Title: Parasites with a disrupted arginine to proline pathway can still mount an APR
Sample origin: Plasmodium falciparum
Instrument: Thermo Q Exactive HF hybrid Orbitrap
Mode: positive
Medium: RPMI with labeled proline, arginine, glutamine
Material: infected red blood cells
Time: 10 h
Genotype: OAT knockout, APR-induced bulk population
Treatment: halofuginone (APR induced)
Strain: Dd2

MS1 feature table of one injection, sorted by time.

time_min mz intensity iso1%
8.21 142.948 8.7e5 -
8.21 166.107 8.5e5 7
8.21 199.189 7.2e5 -
8.21 288.289 4.7e5 -
8.22 163.133 5.2e5 -
8.23 90.977 9.0e5 -
8.23 141.000 5.6e5 -
8.23 166.107 6.1e5 -
8.24 130.159 6.7e5 -
8.24 74.096 1.9e6 -
8.24 152.093 1.0e6 -
8.24 194.154 3.9e5 -
8.25 135.067 4.8e5 -
8.26 141.000 7.0e5 -
8.26 158.027 1.9e6 -
8.27 100.075 3.3e6 -
8.27 117.068 1.8e6 3
8.27 192.123 6.5e5 -
8.28 117.074 1.1e6 -
8.28 163.133 5.7e5 -
8.28 219.134 4.3e5 13
8.28 70.065 3.9e5 9
8.29 279.093 1.1e6 -
8.29 144.982 9.0e5 -
8.29 130.159 7.4e5 -
8.29 117.068 3.6e6 6
8.29 199.188 7.0e5 9
8.30 100.075 3.4e6 -
8.30 160.034 4.9e5 6
8.30 70.065 4.1e5 -
8.30 142.948 8.7e5 -
8.31 90.977 2.1e6 -
8.31 226.951 1.7e6 -
8.31 80.948 1.0e6 -
8.31 216.922 7.9e5 -
8.31 141.000 7.8e5 9
8.31 164.930 6.9e5 -
8.31 118.086 6.6e5 -
8.31 146.165 4.5e5 -
8.31 104.107 3.9e5 -
8.32 192.123 3.5e6 8
8.32 203.139 5.7e5 11
8.33 142.948 7.1e5 -
8.33 158.027 1.9e6 -
8.33 172.133 5.0e5 -
8.35 118.065 7.7e5 -
8.35 187.225 1.4e6 -
8.35 150.112 1.1e6 -
8.35 130.159 6.8e5 -
8.35 196.170 3.8e6 -
8.35 100.076 3.3e6 -
8.35 248.164 1.6e6 -
8.35 172.094 7.4e5 -
8.35 118.086 6.4e5 -
8.35 146.980 4.4e5 -
8.35 206.140 4.4e5 13
8.36 158.027 1.9e6 -
8.36 150.112 9.8e5 -
8.37 187.225 1.3e6 -
8.38 194.154 4.2e5 -
8.38 171.149 4.1e5 -
8.38 144.982 9.3e5 -
8.39 187.108 1.1e6 -
8.39 184.985 6.8e5 -
8.41 118.086 6.3e5 -
8.42 118.065 7.3e5 -
8.42 216.085 1.4e6 -
8.42 150.112 1.1e6 -
8.42 172.094 9.7e5 -
8.42 118.086 7.5e5 -
8.42 142.948 7.1e5 -
8.42 216.922 5.4e5 -
8.42 164.930 5.2e5 -
8.43 100.075 3.4e6 -
8.43 74.096 1.9e6 -
8.43 187.225 1.3e6 -
8.45 118.065 6.6e5 -
8.47 184.985 1.1e6 -
8.47 100.076 3.4e6 -
8.47 74.096 1.8e6 -
8.48 199.157 2.3e6 25
8.48 184.985 1.3e6 -
8.49 144.982 9.9e5 -
8.50 158.027 1.9e6 -
8.50 216.085 1.2e6 -
8.50 144.982 8.7e5 -
8.50 141.000 7.7e5 -
8.50 154.058 4.8e5 -
8.51 143.959 5.5e5 -
8.51 74.096 1.8e6 -
8.52 184.985 1.6e6 -
8.52 154.059 7.6e5 6
8.52 172.133 5.0e5 -
8.52 170.032 4.7e5 -
8.52 136.048 4.0e5 -
8.52 124.087 2.1e6 -
8.52 186.981 5.5e5 -
8.53 160.133 3.0e6 -
8.54 118.086 7.3e5 -
8.54 196.169 3.7e6 -
8.54 130.159 7.0e5 -
8.54 141.000 6.5e5 -
8.54 163.133 5.7e5 -
8.55 125.986 5.4e5 -
8.56 100.076 3.0e6 -
8.56 239.106 2.3e6 -
8.56 253.121 6.5e5 -
8.56 150.112 6.4e5 -
8.56 142.948 4.6e5 -
8.56 90.977 4.0e5 -
8.56 146.165 3.9e5 -
8.56 186.981 7.1e5 -
8.57 143.959 6.9e5 -
8.57 184.986 1.8e6 -
8.57 124.087 1.6e6 -
8.57 187.225 1.3e6 -
8.57 144.982 1.0e6 -
8.57 199.188 7.2e5 -
8.57 194.115 5.3e5 -
8.57 146.980 4.9e5 -
8.57 139.988 4.7e5 -
8.57 150.112 4.0e5 -
8.58 74.096 1.9e6 -
8.58 216.085 1.0e6 -
8.59 158.027 1.9e6 -
8.59 140.996 4.0e5 -
8.60 175.054 4.8e5 -
8.60 144.982 8.9e5 -
8.61 118.086 7.6e5 -
8.61 184.986 1.9e6 -
8.61 163.133 5.9e5 -
8.62 100.076 3.3e6 7
8.62 143.959 8.0e5 -
8.62 140.996 4.3e5 4
8.63 74.096 1.8e6 -
8.63 124.087 1.3e6 -
8.63 100.076 3.4e6 -
8.63 184.985 2.0e6 -
8.63 187.225 1.3e6 -
8.64 158.027 1.9e6 -
8.64 175.053 1.7e6 6
8.64 143.959 8.3e5 -
8.64 172.133 5.2e5 -
8.64 196.170 3.8e6 -
8.65 255.100 1.1e6 -
8.65 118.086 8.8e5 -
8.65 140.996 4.2e5 -
8.65 144.982 8.4e5 -
8.65 132.077 3.9e5 -
8.66 100.076 3.3e6 -
8.66 158.027 2.0e6 -
8.66 74.096 1.9e6 -
8.66 216.085 1.3e6 -
8.67 118.065 7.1e5 -
8.68 255.100 1.7e6 -
8.68 186.981 8.3e5 -
8.68 184.986 2.0e6 -
8.68 139.988 5.3e5 -
8.69 144.982 8.2e5 -
8.69 140.996 4.7e5 5
8.70 172.133 5.0e5 -
8.70 90.977 3.8e5 -
8.70 214.093 5.5e5 -
8.71 118.086 9.0e5 -
8.71 158.027 2.1e6 -
8.71 143.959 8.5e5 -
8.72 104.107 3.3e6 -
8.72 151.035 6.8e5 -
8.72 184.986 2.0e6 -
8.72 74.096 1.8e6 -
8.72 187.225 1.4e6 -
8.73 100.076 3.5e6 -
8.73 118.086 9.7e5 -
8.74 151.035 3.4e6 -
8.74 110.009 1.6e6 -
8.75 184.985 1.9e6 -
8.75 144.982 8.7e5 -
8.75 210.196 1.5e6 13
8.75 128.019 1.2e6 -
8.76 110.009 2.8e6 -
8.76 118.086 1.0e6 -
8.76 140.996 3.8e5 -
8.77 128.019 1.7e6 -
8.77 216.085 1.1e6 -
8.78 141.000 7.6e5 -
8.78 158.027 2.4e6 -
8.78 153.033 9.8e5 6
8.79 110.009 3.4e6 -
8.79 247.166 2.6e6 -
8.79 184.986 1.7e6 -
8.79 221.170 9.7e5 4
8.79 186.981 6.2e5 -
8.79 74.096 1.8e6 -
8.79 530.282 1.1e6 27
8.79 199.188 7.1e5 7
8.79 130.159 7.0e5 -
8.79 172.133 5.7e5 -
8.79 100.076 3.1e6 -
8.79 128.019 1.8e6 -
8.80 158.027 2.1e6 -
